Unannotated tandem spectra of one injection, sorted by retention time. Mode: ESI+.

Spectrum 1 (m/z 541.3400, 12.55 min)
peaks <- data.frame(mz_values = c(323.1879, 327.1516, 329.1112, 407.3679, 413.2903, 469.4800, 479.2203, 481.1868, 482.1297, 496.8765, 497.4811, 503.4333, 505.4724, 508.3767, 509.3171, 510.2662, 522.6468, 523.3881),
  intensity_values = c(9, 14, 18, 10, 44, 9, 16, 19, 12, 34, 33, 12, 28, 14, 100, 10, 9, 64))

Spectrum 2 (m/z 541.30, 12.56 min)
peaks <- data.frame(mz_values = c(413.1674, 453.2519, 465.3011, 467.3885, 479.3475, 481.3077, 483.4960, 491.3340, 496.7359, 497.4269, 503.3138, 505.0709, 508.3739, 509.2743, 511.4210, 520.0134, 522.6771, 523.3752),
  intensity_values = c(23, 8, 27, 15, 14, 20, 14, 10, 18, 28, 15, 23, 17, 100, 13, 8, 17, 73))

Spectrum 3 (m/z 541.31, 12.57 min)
peaks <- data.frame(mz_values = c(413.4109, 441.4342, 465.1606, 466.4998, 467.2831, 477.7894, 479.0641, 481.4811, 483.0990, 497.2635, 503.3105, 504.9308, 508.3411, 509.3922, 511.4699, 522.6426, 523.4628, 524.4368),
  intensity_values = c(19, 14, 41, 14, 17, 10, 13, 24, 17, 57, 17, 24, 17, 100, 16, 32, 63, 18))

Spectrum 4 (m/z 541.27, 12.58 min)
peaks <- data.frame(mz_values = c(327.1746, 347.3033, 381.3006, 413.3904, 435.2913, 465.2271, 467.2943, 477.3640, 479.3876, 481.3732, 497.2822, 502.8504, 505.2701, 508.5029, 509.3638, 510.3979, 522.5953, 523.3408),
  intensity_values = c(13, 9, 10, 30, 21, 23, 16, 13, 15, 28, 53, 10, 49, 21, 100, 22, 25, 64))

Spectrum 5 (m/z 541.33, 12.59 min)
peaks <- data.frame(mz_values = c(329.2968, 397.2550, 465.0974, 467.3455, 479.3873, 481.2242, 483.0840, 491.2501, 497.1451, 503.3754, 505.4252, 507.8299, 508.6162, 509.3937, 522.2652, 523.3183, 524.4399, 531.9574),
  intensity_values = c(14, 10, 29, 12, 13, 29, 10, 14, 51, 12, 14, 11, 18, 100, 14, 80, 20, 23))

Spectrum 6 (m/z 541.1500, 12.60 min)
peaks <- data.frame(mz_values = c(351.1296, 413.3279, 465.3003, 467.3758, 481.4003, 482.3345, 483.3748, 491.5062, 495.3253, 496.3455, 497.3849, 505.3858, 508.4018, 509.2759, 511.6068, 522.4155, 523.3155, 524.5157),
  intensity_values = c(12, 27, 21, 14, 31, 23, 15, 13, 14, 28, 49, 33, 65, 95, 15, 50, 100, 12))

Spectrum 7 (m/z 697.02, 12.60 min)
peaks <- data.frame(mz_values = c(483.1393, 569.3192, 570.8052, 617.3214, 620.4083, 621.4741, 640.2342, 653.4982, 658.7724, 660.2178, 661.2965, 664.3004, 665.4420, 666.3419, 678.4703, 679.4517, 680.6235, 681.4982),
  intensity_values = c(26, 38, 23, 31, 29, 23, 25, 68, 33, 42, 29, 92, 100, 23, 70, 67, 32, 26))

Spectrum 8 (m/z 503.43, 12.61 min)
peaks <- data.frame(mz_values = c(281.1717, 375.2180, 415.2268, 427.0369, 441.2935, 443.3250, 444.4856, 445.3663, 459.1902, 465.3248, 467.3532, 471.2646, 472.2590, 473.5033, 474.3620, 475.4560, 485.3053, 486.2599),
  intensity_values = c(9, 13, 11, 26, 16, 20, 9, 15, 47, 14, 14, 100, 23, 9, 9, 13, 87, 20))

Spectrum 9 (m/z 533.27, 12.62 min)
peaks <- data.frame(mz_values = c(405.2764, 431.3922, 445.4265, 457.2239, 459.2808, 471.1582, 473.2226, 474.4141, 475.2962, 488.7872, 489.4191, 497.2394, 500.3052, 501.3196, 503.4373, 514.7227, 515.3746, 516.6302),
  intensity_values = c(24, 10, 10, 20, 13, 14, 14, 10, 9, 26, 44, 15, 10, 100, 8, 13, 40, 12))

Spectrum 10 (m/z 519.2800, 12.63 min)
peaks <- data.frame(mz_values = c(307.3442, 391.1294, 407.2593, 439.4743, 443.1201, 445.4017, 457.4379, 459.3705, 469.4542, 474.7234, 475.4106, 480.7903, 483.3638, 486.4800, 487.3747, 500.5707, 501.3439, 503.1978),
  intensity_values = c(12, 26, 11, 14, 16, 21, 26, 31, 13, 17, 92, 16, 19, 23, 100, 14, 75, 12))

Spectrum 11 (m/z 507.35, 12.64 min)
peaks <- data.frame(mz_values = c(235.0335, 347.1388, 377.2533, 379.3645, 403.3445, 419.4012, 431.2878, 433.4359, 435.1801, 445.3250, 447.4370, 449.3003, 463.3069, 471.2240, 475.1812, 476.3221, 489.2671, 490.4140),
  intensity_values = c(9, 10, 9, 16, 10, 11, 14, 16, 16, 16, 34, 12, 44, 17, 100, 15, 95, 16))

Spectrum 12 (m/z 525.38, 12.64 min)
peaks <- data.frame(mz_values = c(397.4047, 407.1821, 437.4471, 449.1421, 451.3597, 463.2645, 465.1682, 466.3731, 467.3595, 481.3446, 486.9620, 489.3254, 493.3248, 494.2991, 495.3222, 507.2994, 508.4152, 510.4827),
  intensity_values = c(27, 9, 12, 12, 19, 11, 29, 9, 7, 32, 11, 33, 100, 19, 9, 61, 14, 7))

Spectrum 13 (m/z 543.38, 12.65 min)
peaks <- data.frame(mz_values = c(415.2683, 453.2336, 466.8599, 469.2774, 481.2618, 483.3058, 484.4500, 485.4803, 498.6917, 499.3948, 504.7413, 507.3415, 511.2935, 512.0461, 513.2388, 525.2105, 526.4885, 534.4778),
  intensity_values = c(29, 15, 40, 12, 25, 12, 20, 16, 27, 34, 25, 35, 73, 20, 19, 100, 28, 22))

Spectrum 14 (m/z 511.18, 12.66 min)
peaks <- data.frame(mz_values = c(299.2503, 383.2671, 423.2772, 435.3005, 437.3213, 449.2218, 450.4218, 451.2366, 453.1425, 461.3369, 467.3577, 473.2418, 475.2184, 478.3900, 479.3370, 492.3368, 493.2902, 494.8996),
  intensity_values = c(9, 13, 9, 7, 16, 10, 9, 24, 11, 7, 24, 9, 19, 33, 100, 29, 55, 9))

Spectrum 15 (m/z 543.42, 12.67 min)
peaks <- data.frame(mz_values = c(329.1446, 331.2540, 415.3379, 466.9733, 469.1960, 481.3143, 483.2678, 484.3142, 485.2093, 493.4794, 498.4693, 499.3218, 507.2908, 511.2599, 512.3419, 513.4588, 525.3315, 526.3645),
  intensity_values = c(8, 10, 23, 29, 13, 19, 9, 9, 13, 11, 10, 27, 22, 100, 9, 14, 67, 8))

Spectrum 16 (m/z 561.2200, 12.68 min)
peaks <- data.frame(mz_values = c(305.2007, 417.3105, 433.2353, 443.1627, 485.0543, 487.3140, 499.3928, 501.3434, 503.3918, 516.8063, 517.4203, 518.3100, 525.4116, 528.3474, 529.2887, 542.8621, 543.4850, 545.3780),
  intensity_values = c(10, 13, 36, 11, 31, 12, 24, 38, 17, 9, 31, 10, 16, 15, 100, 32, 50, 12))

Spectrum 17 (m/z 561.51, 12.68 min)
peaks <- data.frame(mz_values = c(305.3109, 433.3066, 457.2703, 473.3486, 474.2979, 485.0894, 487.0489, 499.3616, 501.3338, 503.3871, 517.3316, 518.3784, 525.3671, 529.2797, 530.2858, 543.3428, 544.4515, 555.7995),
  intensity_values = c(8, 43, 10, 8, 9, 24, 9, 20, 21, 20, 57, 18, 27, 100, 35, 82, 35, 8))

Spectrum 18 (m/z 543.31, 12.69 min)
peaks <- data.frame(mz_values = c(351.4131, 383.3422, 415.2761, 428.8681, 467.0869, 469.3500, 481.3394, 483.2316, 485.1859, 493.2718, 499.4463, 507.3684, 511.4333, 512.3481, 513.7847, 525.3198, 526.3226, 534.4325),
  intensity_values = c(9, 9, 33, 9, 41, 13, 20, 31, 15, 13, 55, 22, 100, 20, 14, 82, 24, 12))

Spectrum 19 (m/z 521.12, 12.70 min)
peaks <- data.frame(mz_values = c(309.2292, 393.3882, 433.2878, 445.1647, 447.2806, 461.2917, 463.2009, 476.3758, 477.2807, 485.2806, 488.3325, 489.3307, 490.4987, 491.4307, 502.4369, 503.3094, 504.4849, 511.7940),
  intensity_values = c(9, 16, 12, 9, 13, 33, 8, 17, 39, 8, 29, 100, 9, 8, 32, 70, 10, 9))

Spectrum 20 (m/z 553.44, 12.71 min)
peaks <- data.frame(mz_values = c(341.1897, 383.3370, 425.2996, 449.2027, 477.0295, 479.5218, 491.4700, 493.3097, 509.1799, 510.5832, 517.2800, 520.7148, 521.3300, 522.1172, 523.3648, 535.3206, 536.2730, 537.7577),
  intensity_values = c(11, 9, 14, 9, 26, 10, 16, 14, 37, 12, 13, 12, 100, 20, 12, 57, 17, 37))

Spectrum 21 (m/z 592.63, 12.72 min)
peaks <- data.frame(mz_values = c(405.3450, 464.5588, 465.4081, 516.1720, 518.2996, 519.2524, 531.3170, 532.2579, 533.3183, 548.2803, 549.4674, 555.2349, 556.2431, 557.3703, 560.4217, 561.3172, 574.3843, 575.3736),
  intensity_values = c(16, 25, 23, 18, 19, 19, 18, 27, 31, 54, 62, 17, 18, 28, 100, 85, 74, 78))

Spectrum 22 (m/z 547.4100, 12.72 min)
peaks <- data.frame(mz_values = c(333.2928, 419.2283, 429.3152, 459.3998, 470.7301, 471.3501, 473.2336, 485.0574, 487.3428, 489.0854, 502.5444, 503.2062, 504.4133, 511.3924, 515.3148, 516.3297, 529.2875, 530.2774),
  intensity_values = c(8, 15, 9, 10, 8, 9, 11, 11, 18, 49, 21, 100, 21, 19, 86, 16, 56, 15))

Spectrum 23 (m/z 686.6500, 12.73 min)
peaks <- data.frame(mz_values = c(430.1986, 495.9984, 583.6799, 610.0930, 612.4594, 613.3757, 624.4053, 627.5240, 642.3478, 643.4771, 648.4850, 650.6008, 651.3656, 654.3907, 655.4120, 668.2748, 669.3940, 670.0156),
  intensity_values = c(33, 22, 19, 56, 29, 18, 19, 40, 23, 31, 28, 26, 23, 82, 69, 62, 100, 22))

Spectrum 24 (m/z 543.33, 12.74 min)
peaks <- data.frame(mz_values = c(331.2308, 415.1460, 455.4144, 467.0631, 481.2443, 483.3176, 484.3469, 485.3533, 493.4326, 497.3391, 498.8367, 499.4619, 504.5863, 511.3752, 512.2986, 513.4227, 525.3725, 526.3399),
  intensity_values = c(17, 30, 19, 45, 16, 22, 18, 14, 15, 14, 12, 37, 15, 100, 14, 15, 91, 16))

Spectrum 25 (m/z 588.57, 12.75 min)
peaks <- data.frame(mz_values = c(377.0923, 457.4877, 459.0143, 460.3167, 461.4246, 475.5406, 501.3195, 527.3306, 529.3550, 543.6308, 544.3865, 545.3084, 550.1898, 553.5010, 556.2834, 557.3203, 570.3916, 571.4810),
  intensity_values = c(18, 22, 16, 18, 19, 29, 15, 17, 30, 18, 19, 43, 12, 14, 56, 72, 100, 76))

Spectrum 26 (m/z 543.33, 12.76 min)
peaks <- data.frame(mz_values = c(331.2811, 415.3820, 466.9879, 469.2859, 479.2983, 480.8469, 481.5479, 483.4388, 484.2784, 485.1666, 499.2482, 500.2908, 507.2035, 511.1843, 512.2610, 513.3391, 525.2267, 534.1672),
  intensity_values = c(10, 30, 67, 13, 11, 14, 12, 18, 14, 22, 48, 9, 23, 100, 15, 12, 59, 9))

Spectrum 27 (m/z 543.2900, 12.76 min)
peaks <- data.frame(mz_values = c(415.3800, 423.3328, 453.2967, 466.9680, 469.3348, 471.4635, 481.4292, 483.1099, 497.4192, 499.3305, 504.8766, 507.3483, 510.4728, 511.2037, 511.8550, 525.3566, 526.4014, 527.4185),
  intensity_values = c(14, 11, 11, 68, 19, 13, 30, 13, 10, 63, 10, 38, 13, 100, 17, 72, 13, 19))

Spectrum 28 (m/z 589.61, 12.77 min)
peaks <- data.frame(mz_values = c(461.3741, 462.4639, 493.7689, 501.2436, 513.3485, 515.3375, 516.3807, 527.2842, 529.4001, 544.7177, 545.3896, 546.4256, 553.4638, 557.2779, 558.4088, 567.5067, 571.4231, 572.4588),
  intensity_values = c(31, 12, 12, 15, 33, 27, 17, 16, 18, 32, 35, 15, 14, 100, 36, 15, 69, 37))

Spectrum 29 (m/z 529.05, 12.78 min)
peaks <- data.frame(mz_values = c(401.3234, 441.0435, 466.4604, 468.3195, 469.2708, 470.5625, 471.1940, 483.3359, 484.4681, 485.2609, 491.3279, 492.5873, 493.2736, 496.2855, 497.3525, 510.3295, 511.3375, 512.5535),
  intensity_values = c(18, 16, 17, 17, 13, 16, 29, 14, 41, 36, 13, 13, 23, 58, 100, 39, 64, 24))

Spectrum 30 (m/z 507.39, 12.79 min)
peaks <- data.frame(mz_values = c(236.9246, 379.3079, 417.3534, 419.3144, 431.2298, 432.4297, 433.1930, 445.2823, 447.3503, 448.3104, 449.1710, 463.2387, 471.3231, 475.2509, 476.2601, 489.2791, 490.5783, 491.5750),
  intensity_values = c(13, 21, 9, 7, 14, 8, 12, 17, 27, 9, 17, 38, 12, 100, 16, 84, 13, 15))

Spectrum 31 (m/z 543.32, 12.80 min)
peaks <- data.frame(mz_values = c(405.2262, 415.3853, 423.1132, 455.4062, 467.1887, 479.7199, 480.5820, 481.4034, 483.3137, 485.3616, 499.1432, 505.2434, 507.2762, 511.2744, 512.2131, 513.3742, 525.2791, 526.3517),
  intensity_values = c(12, 19, 10, 16, 41, 12, 9, 23, 12, 8, 58, 8, 27, 100, 12, 8, 67, 12))

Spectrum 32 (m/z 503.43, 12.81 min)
peaks <- data.frame(mz_values = c(288.9462, 375.3181, 386.2226, 399.2159, 415.3263, 427.1599, 429.2601, 441.3283, 443.3477, 457.4400, 459.1779, 460.3675, 467.2688, 471.2571, 472.2746, 473.4244, 485.3416, 486.4102),
  intensity_values = c(11, 20, 8, 7, 10, 16, 10, 19, 15, 9, 40, 14, 16, 100, 15, 8, 48, 17))

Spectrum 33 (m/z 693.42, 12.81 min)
peaks <- data.frame(mz_values = c(479.4303, 481.3273, 504.4148, 559.4500, 565.4187, 573.6443, 617.1091, 626.8171, 633.9929, 635.2615, 648.8906, 649.5858, 655.3073, 657.4592, 661.3078, 671.5356, 675.4754, 683.9471),
  intensity_values = c(14, 26, 16, 12, 14, 18, 31, 12, 21, 14, 24, 25, 22, 19, 100, 15, 49, 13))

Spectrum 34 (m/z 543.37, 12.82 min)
peaks <- data.frame(mz_values = c(415.2314, 463.3915, 467.1237, 469.3408, 479.4002, 481.2460, 483.4408, 484.4158, 499.2795, 500.1896, 504.6036, 507.4276, 511.2648, 512.2433, 513.4212, 525.2534, 526.4952, 527.6571),
  intensity_values = c(12, 8, 26, 9, 12, 27, 26, 10, 41, 12, 8, 19, 100, 21, 9, 73, 18, 12))

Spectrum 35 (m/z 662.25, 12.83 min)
peaks <- data.frame(mz_values = c(413.3416, 448.2026, 450.1191, 475.4437, 541.4301, 575.4489, 585.3935, 599.9050, 603.4870, 617.2673, 619.5278, 625.5064, 629.4510, 630.4374, 631.4526, 643.4848, 644.4671, 645.4260),
  intensity_values = c(27, 32, 37, 22, 28, 30, 28, 24, 28, 50, 49, 26, 99, 100, 33, 91, 69, 44))

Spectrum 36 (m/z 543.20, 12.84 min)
peaks <- data.frame(mz_values = c(329.2734, 415.4186, 467.0837, 469.4778, 481.4015, 483.2897, 485.1596, 497.4195, 498.3077, 499.3571, 504.7795, 507.2717, 510.4337, 511.3488, 515.4379, 524.6100, 525.3974, 527.2208),
  intensity_values = c(10, 37, 48, 14, 32, 26, 15, 11, 13, 67, 23, 25, 30, 97, 12, 46, 100, 10))

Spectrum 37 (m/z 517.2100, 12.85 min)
peaks <- data.frame(mz_values = c(389.2385, 429.2697, 441.3720, 443.3125, 455.3503, 457.3503, 458.8190, 472.4876, 473.2361, 479.2429, 481.3009, 484.6511, 485.3359, 487.3602, 498.3843, 499.3406, 500.2033, 507.4520),
  intensity_values = c(18, 12, 16, 12, 17, 22, 17, 27, 40, 13, 23, 34, 100, 18, 25, 68, 14, 12))

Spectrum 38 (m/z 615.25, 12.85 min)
peaks <- data.frame(mz_values = c(403.2796, 469.3724, 487.4579, 508.9218, 525.4404, 539.1804, 540.5031, 553.2929, 554.9409, 556.9756, 571.1890, 576.6946, 579.4822, 583.4302, 585.7879, 587.6152, 596.4255, 597.4605),
  intensity_values = c(16, 9, 33, 9, 11, 31, 19, 15, 10, 30, 60, 17, 22, 100, 16, 12, 23, 36))

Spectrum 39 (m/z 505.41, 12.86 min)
peaks <- data.frame(mz_values = c(293.1558, 377.4091, 415.1111, 417.2428, 429.1061, 431.2828, 443.2060, 445.2637, 446.1630, 447.0921, 461.3829, 469.3434, 473.2719, 474.3096, 475.4643, 487.2861, 488.2398, 488.9002),
  intensity_values = c(7, 27, 9, 9, 19, 20, 9, 20, 9, 10, 30, 12, 100, 18, 7, 52, 12, 16))

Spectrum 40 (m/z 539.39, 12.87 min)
peaks <- data.frame(mz_values = c(281.1532, 283.1853, 451.3042, 463.3513, 475.3154, 477.2127, 479.3177, 480.4360, 481.3181, 495.3291, 496.4023, 501.4473, 503.3279, 505.9260, 507.3196, 508.2722, 521.2838, 522.1168),
  intensity_values = c(9, 12, 14, 18, 10, 13, 22, 10, 10, 48, 9, 10, 16, 19, 100, 12, 66, 34))

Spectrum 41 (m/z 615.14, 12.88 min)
peaks <- data.frame(mz_values = c(369.2756, 487.3704, 527.3399, 538.5108, 539.3281, 541.4033, 553.3267, 557.2619, 570.6569, 571.3415, 576.7096, 579.4743, 582.4173, 583.3554, 584.5046, 596.4472, 597.4342, 606.2731),
  intensity_values = c(13, 15, 15, 12, 14, 27, 20, 22, 27, 34, 18, 13, 68, 100, 20, 35, 61, 14))

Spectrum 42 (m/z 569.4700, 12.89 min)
peaks <- data.frame(mz_values = c(355.3240, 357.4147, 437.2669, 441.3599, 493.2134, 495.2783, 507.2856, 509.3559, 511.1884, 525.0695, 531.2566, 533.3094, 537.2977, 538.2634, 551.1945, 552.2951, 554.3809, 560.3383),
  intensity_values = c(12, 22, 9, 10, 22, 21, 14, 22, 17, 44, 20, 27, 100, 31, 52, 16, 10, 13))

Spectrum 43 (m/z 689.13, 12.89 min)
peaks <- data.frame(mz_values = c(475.3252, 499.3325, 560.7250, 561.3840, 600.7423, 613.0981, 626.9639, 627.9385, 630.9577, 644.7764, 645.6042, 653.5887, 656.3802, 657.4410, 666.6130, 670.4733, 671.3469, 679.4113),
  intensity_values = c(29, 20, 24, 22, 22, 37, 26, 21, 35, 100, 40, 28, 88, 93, 33, 86, 69, 23))

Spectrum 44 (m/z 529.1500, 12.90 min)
peaks <- data.frame(mz_values = c(401.1569, 411.3080, 440.7365, 441.4243, 454.8629, 467.3973, 469.3458, 470.7377, 471.3622, 484.3186, 485.2811, 493.3953, 496.3806, 497.3361, 498.8079, 510.4539, 511.3210, 512.4254),
  intensity_values = c(17, 14, 27, 20, 17, 43, 24, 21, 23, 20, 91, 33, 60, 98, 15, 47, 100, 14))

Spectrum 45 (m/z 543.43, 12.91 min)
peaks <- data.frame(mz_values = c(368.9814, 397.3093, 415.2480, 467.1692, 469.4536, 477.7344, 479.4210, 481.3535, 483.3533, 498.7747, 499.4672, 505.4656, 507.3242, 511.2745, 512.3166, 525.3477, 526.4581, 534.4252),
  intensity_values = c(10, 10, 23, 47, 12, 9, 13, 11, 32, 11, 40, 13, 18, 100, 21, 61, 36, 9))

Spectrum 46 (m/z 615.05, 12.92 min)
peaks <- data.frame(mz_values = c(487.3899, 494.3606, 529.3326, 538.9950, 550.2375, 553.3411, 555.3668, 556.8346, 570.3875, 571.3204, 576.5661, 579.1474, 582.4292, 583.4420, 585.1619, 596.5656, 597.4930, 598.3924),
  intensity_values = c(30, 22, 19, 23, 21, 24, 28, 33, 60, 45, 20, 28, 100, 86, 18, 29, 75, 21))

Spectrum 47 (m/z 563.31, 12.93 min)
peaks <- data.frame(mz_values = c(377.2357, 435.3307, 475.3486, 483.1268, 487.2436, 489.3154, 491.2163, 501.1660, 503.3619, 505.1077, 517.3455, 519.2858, 525.1675, 527.2506, 531.3068, 532.3137, 545.2495, 546.2636),
  intensity_values = c(11, 25, 15, 9, 36, 32, 13, 24, 20, 17, 13, 41, 14, 13, 100, 24, 94, 12))

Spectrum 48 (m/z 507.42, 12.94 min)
peaks <- data.frame(mz_values = c(360.8522, 379.4077, 403.2969, 419.3473, 431.1450, 433.1953, 445.3172, 446.9912, 448.3736, 449.4275, 462.6855, 463.3938, 471.3066, 475.2480, 476.3380, 477.3430, 489.2615, 490.2936),
  intensity_values = c(7, 14, 8, 13, 15, 23, 9, 18, 10, 9, 8, 33, 13, 100, 12, 9, 62, 17))

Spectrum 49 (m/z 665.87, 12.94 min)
peaks <- data.frame(mz_values = c(274.9643, 413.4008, 451.2023, 453.2286, 545.7653, 561.3109, 589.1071, 591.3863, 605.4473, 621.1236, 622.4654, 627.0176, 629.4785, 633.4029, 634.3613, 647.3774, 648.3668, 657.1425),
  intensity_values = c(12, 14, 16, 11, 11, 17, 45, 19, 25, 41, 22, 14, 12, 100, 41, 62, 33, 14))

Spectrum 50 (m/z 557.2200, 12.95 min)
peaks <- data.frame(mz_values = c(403.3069, 429.3547, 469.3819, 481.1075, 482.6601, 494.7540, 495.4322, 497.0524, 499.0530, 507.4225, 512.7439, 513.4335, 521.3203, 524.4774, 525.3180, 538.4832, 539.2872, 540.3176),
  intensity_values = c(11, 44, 21, 14, 13, 17, 23, 16, 17, 12, 18, 23, 44, 38, 100, 20, 86, 20))

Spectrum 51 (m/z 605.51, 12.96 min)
peaks <- data.frame(mz_values = c(393.1783, 413.5037, 477.3599, 517.3791, 529.2492, 531.3585, 543.4377, 545.4642, 546.4999, 547.1503, 561.0515, 567.2590, 569.2706, 573.3814, 574.4357, 587.3842, 588.3113, 589.2630),
  intensity_values = c(17, 15, 38, 22, 32, 13, 13, 38, 14, 22, 77, 24, 23, 100, 38, 78, 18, 34))

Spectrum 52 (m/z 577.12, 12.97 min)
peaks <- data.frame(mz_values = c(365.2714, 449.3151, 501.3484, 503.3600, 514.8457, 515.5275, 517.3882, 531.3541, 532.5472, 533.4054, 541.1899, 544.5188, 545.3607, 547.2489, 558.2664, 559.3047, 561.8478, 568.3647),
  intensity_values = c(32, 16, 19, 20, 31, 16, 33, 17, 48, 40, 18, 38, 100, 18, 36, 84, 18, 18))

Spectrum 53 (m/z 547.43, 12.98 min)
peaks <- data.frame(mz_values = c(335.0628, 419.1526, 443.3856, 467.4435, 471.0379, 473.2379, 485.2700, 487.4246, 488.8159, 502.4904, 503.1212, 504.3716, 511.4746, 515.3318, 516.2669, 529.3422, 530.3694, 531.7065),
  intensity_values = c(8, 12, 10, 7, 31, 10, 17, 23, 79, 10, 100, 16, 13, 78, 14, 44, 21, 11))

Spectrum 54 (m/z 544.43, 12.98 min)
peaks <- data.frame(mz_values = c(467.7612, 469.3122, 471.4536, 484.3932, 487.0118, 499.4832, 500.3591, 501.3265, 503.5892, 506.2460, 509.4067, 512.4475, 513.4554, 517.0075, 522.4526, 526.3409, 527.3311, 537.7426),
  intensity_values = c(21, 19, 15, 22, 24, 20, 50, 28, 24, 14, 15, 100, 78, 14, 18, 56, 81, 18))

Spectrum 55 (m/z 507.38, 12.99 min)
peaks <- data.frame(mz_values = c(293.1513, 295.1385, 375.1871, 379.3383, 405.2164, 419.2939, 431.0312, 433.2947, 445.3040, 447.3330, 448.6830, 449.4611, 463.1996, 471.1482, 475.1932, 476.3278, 477.2717, 489.1740),
  intensity_values = c(12, 12, 13, 24, 12, 11, 12, 14, 12, 27, 16, 14, 54, 14, 100, 21, 9, 56))

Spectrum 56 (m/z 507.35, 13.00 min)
peaks <- data.frame(mz_values = c(235.0137, 379.0944, 405.2660, 419.3468, 431.1097, 433.2915, 445.3320, 447.2205, 449.1475, 457.1570, 462.1324, 463.2502, 471.2713, 475.3447, 476.3391, 489.1859, 490.1053, 491.9707),
  intensity_values = c(10, 9, 10, 13, 14, 13, 12, 26, 14, 9, 8, 35, 10, 100, 13, 55, 15, 8))

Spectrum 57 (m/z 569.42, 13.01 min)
peaks <- data.frame(mz_values = c(355.2922, 357.2830, 441.4744, 493.2723, 495.2296, 496.2400, 509.4080, 510.5643, 511.2274, 525.2051, 526.3849, 533.3091, 537.2950, 538.2521, 539.0656, 541.3740, 551.2097, 552.2645),
  intensity_values = c(16, 16, 18, 32, 20, 11, 18, 12, 11, 51, 16, 19, 100, 12, 13, 14, 98, 22))

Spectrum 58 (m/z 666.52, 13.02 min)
peaks <- data.frame(mz_values = c(452.2016, 508.4277, 590.1846, 593.3913, 598.5016, 604.3598, 606.2612, 608.2558, 621.5248, 622.4731, 623.4244, 634.5121, 635.4821, 637.1937, 648.3730, 649.2755, 650.3376, 661.7863),
  intensity_values = c(17, 17, 37, 33, 29, 35, 32, 32, 18, 28, 18, 78, 100, 31, 45, 36, 32, 30))

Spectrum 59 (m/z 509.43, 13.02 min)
peaks <- data.frame(mz_values = c(295.2264, 377.2021, 381.2784, 421.3439, 433.1831, 435.3094, 447.2759, 449.3764, 451.2115, 465.3669, 466.3131, 473.1125, 474.2496, 477.3218, 478.2561, 491.2672, 492.2504, 493.3017),
  intensity_values = c(8, 9, 17, 14, 14, 12, 17, 35, 13, 41, 9, 17, 9, 100, 21, 70, 19, 7))

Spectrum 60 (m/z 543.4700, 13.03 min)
peaks <- data.frame(mz_values = c(415.2159, 427.2266, 456.4164, 467.0761, 469.4446, 475.9514, 480.1188, 481.1553, 483.4348, 484.9883, 499.3842, 500.3383, 505.0541, 507.2195, 511.2309, 512.2350, 525.3510, 526.2740),
  intensity_values = c(32, 18, 12, 55, 17, 13, 14, 27, 17, 27, 57, 12, 18, 20, 84, 28, 100, 31))

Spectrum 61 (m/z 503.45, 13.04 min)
peaks <- data.frame(mz_values = c(281.1819, 375.2635, 399.3076, 415.1397, 427.1067, 429.4036, 431.4647, 441.3352, 443.2883, 444.7322, 459.2066, 460.2981, 465.3217, 467.3920, 471.2465, 472.2881, 485.2988, 486.3566),
  intensity_values = c(9, 10, 7, 11, 21, 16, 7, 18, 16, 8, 31, 12, 7, 13, 100, 16, 60, 19))

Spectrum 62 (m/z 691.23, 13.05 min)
peaks <- data.frame(mz_values = c(479.3233, 563.4514, 571.3849, 602.9297, 614.8572, 616.4514, 626.5389, 629.4432, 631.1742, 646.3864, 647.3666, 652.7527, 655.1795, 658.4583, 659.3643, 672.4713, 673.4835, 682.1667),
  intensity_values = c(21, 21, 33, 19, 30, 21, 22, 19, 31, 61, 24, 27, 39, 56, 100, 24, 66, 23))

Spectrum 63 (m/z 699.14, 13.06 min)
peaks <- data.frame(mz_values = c(485.1241, 553.4019, 571.2190, 622.5854, 623.2752, 630.8817, 639.4797, 650.5843, 654.4140, 655.4435, 662.4990, 663.4858, 666.3309, 667.4257, 671.5293, 680.4919, 681.4278, 683.6776),
  intensity_values = c(24, 22, 30, 25, 37, 20, 66, 20, 43, 33, 19, 42, 44, 100, 20, 35, 60, 22))

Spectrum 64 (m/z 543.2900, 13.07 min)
peaks <- data.frame(mz_values = c(415.2838, 441.3243, 443.3744, 467.0565, 469.3457, 481.4291, 483.2817, 485.2410, 499.3198, 504.7116, 506.6172, 507.3171, 511.2246, 512.3576, 513.5099, 525.2553, 526.3727, 533.6932),
  intensity_values = c(19, 9, 9, 29, 10, 12, 32, 17, 47, 8, 10, 28, 100, 8, 9, 73, 14, 13))

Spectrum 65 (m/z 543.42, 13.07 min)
peaks <- data.frame(mz_values = c(331.3887, 415.4284, 467.0882, 469.3672, 481.2778, 483.3913, 484.3150, 493.1441, 497.5415, 499.2709, 500.2830, 507.2369, 511.2307, 512.2789, 513.2767, 525.2672, 526.2802, 528.0482),
  intensity_values = c(10, 19, 44, 10, 14, 17, 9, 7, 7, 68, 7, 16, 100, 9, 12, 58, 21, 7))

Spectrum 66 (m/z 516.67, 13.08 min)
peaks <- data.frame(mz_values = c(304.9112, 384.8849, 389.4015, 440.4052, 441.6534, 455.2369, 456.3091, 457.3716, 470.3624, 472.0262, 473.3809, 480.1429, 481.2907, 484.2464, 485.2800, 487.3362, 498.3304, 499.2626),
  intensity_values = c(9, 13, 21, 15, 22, 10, 10, 32, 10, 52, 66, 11, 25, 53, 100, 9, 41, 87))

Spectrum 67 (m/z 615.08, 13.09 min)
peaks <- data.frame(mz_values = c(403.3714, 487.2081, 495.5818, 513.0127, 539.1130, 553.3134, 554.4478, 555.3614, 557.1517, 570.4664, 571.2073, 579.3505, 582.4999, 583.4174, 593.4912, 596.5403, 597.5036, 598.5709),
  intensity_values = c(39, 34, 16, 16, 35, 24, 18, 19, 18, 50, 71, 21, 88, 100, 18, 45, 96, 25))

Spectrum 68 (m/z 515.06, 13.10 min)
peaks <- data.frame(mz_values = c(387.2953, 439.2088, 452.5482, 453.3264, 454.7584, 455.4678, 469.3353, 470.5632, 471.3482, 477.0690, 478.6700, 479.3367, 482.3163, 483.3800, 485.2888, 496.3157, 497.2885, 505.7625),
  intensity_values = c(20, 22, 11, 10, 11, 11, 12, 22, 26, 13, 13, 12, 46, 100, 11, 44, 73, 11))

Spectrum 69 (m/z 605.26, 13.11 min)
peaks <- data.frame(mz_values = c(393.3161, 477.4273, 523.2648, 529.1863, 531.2584, 543.3871, 545.2230, 546.6772, 560.6202, 561.3536, 567.1985, 569.3018, 572.5831, 573.2982, 574.2169, 587.3725, 588.1880, 596.5729),
  intensity_values = c(16, 45, 14, 41, 24, 33, 48, 31, 18, 50, 14, 40, 21, 100, 14, 84, 29, 17))

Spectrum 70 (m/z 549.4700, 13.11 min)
peaks <- data.frame(mz_values = c(279.2860, 421.2747, 461.2711, 472.9581, 475.3259, 487.5142, 489.3672, 490.5010, 491.2151, 505.0820, 506.2845, 507.1830, 513.0057, 517.2889, 518.4526, 519.3956, 531.3312, 532.3433),
  intensity_values = c(6, 13, 13, 18, 9, 20, 20, 15, 27, 65, 12, 7, 13, 100, 28, 17, 60, 23))

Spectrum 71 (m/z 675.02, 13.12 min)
peaks <- data.frame(mz_values = c(461.1837, 546.2188, 547.3625, 598.2366, 613.4056, 614.5391, 630.5952, 631.4666, 638.4247, 639.3570, 642.4161, 643.4433, 644.4649, 647.5325, 656.6082, 657.4041, 658.7333, 665.6337),
  intensity_values = c(15, 16, 40, 13, 14, 20, 35, 24, 13, 17, 100, 80, 12, 13, 64, 25, 18, 24))

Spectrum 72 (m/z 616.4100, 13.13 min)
peaks <- data.frame(mz_values = c(484.3107, 488.5156, 539.6514, 540.5115, 553.0130, 555.6073, 556.4977, 557.4642, 559.9232, 571.7036, 573.4557, 584.4387, 585.4237, 587.2530, 594.1075, 598.2461, 599.3707, 607.9760),
  intensity_values = c(32, 24, 25, 25, 24, 31, 24, 29, 25, 37, 21, 100, 54, 25, 28, 48, 60, 30))

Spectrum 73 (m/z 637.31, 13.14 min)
peaks <- data.frame(mz_values = c(425.2938, 447.1584, 505.5203, 509.3669, 549.3203, 561.1215, 563.2434, 576.7919, 578.9158, 592.7194, 593.5404, 600.9825, 604.6910, 605.4374, 618.4193, 619.3650, 621.4554, 628.5811),
  intensity_values = c(25, 31, 21, 37, 38, 54, 41, 30, 32, 27, 58, 23, 64, 100, 30, 69, 21, 19))

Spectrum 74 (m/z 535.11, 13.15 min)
peaks <- data.frame(mz_values = c(323.2440, 361.2037, 407.3209, 419.2608, 447.3796, 459.1915, 461.3060, 473.2889, 474.2647, 475.3590, 477.2224, 491.0676, 499.2493, 502.1508, 503.2709, 504.3836, 516.3102, 517.2691),
  intensity_values = c(9, 9, 11, 8, 11, 11, 16, 18, 9, 16, 9, 46, 14, 38, 100, 11, 31, 55))

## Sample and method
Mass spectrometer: LTQ XL
Run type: blank
Method: LTQ XL
Project: SIO Pierwater Marine DOM extract by PPL Resin
Keywords: Marine DOM
Accession: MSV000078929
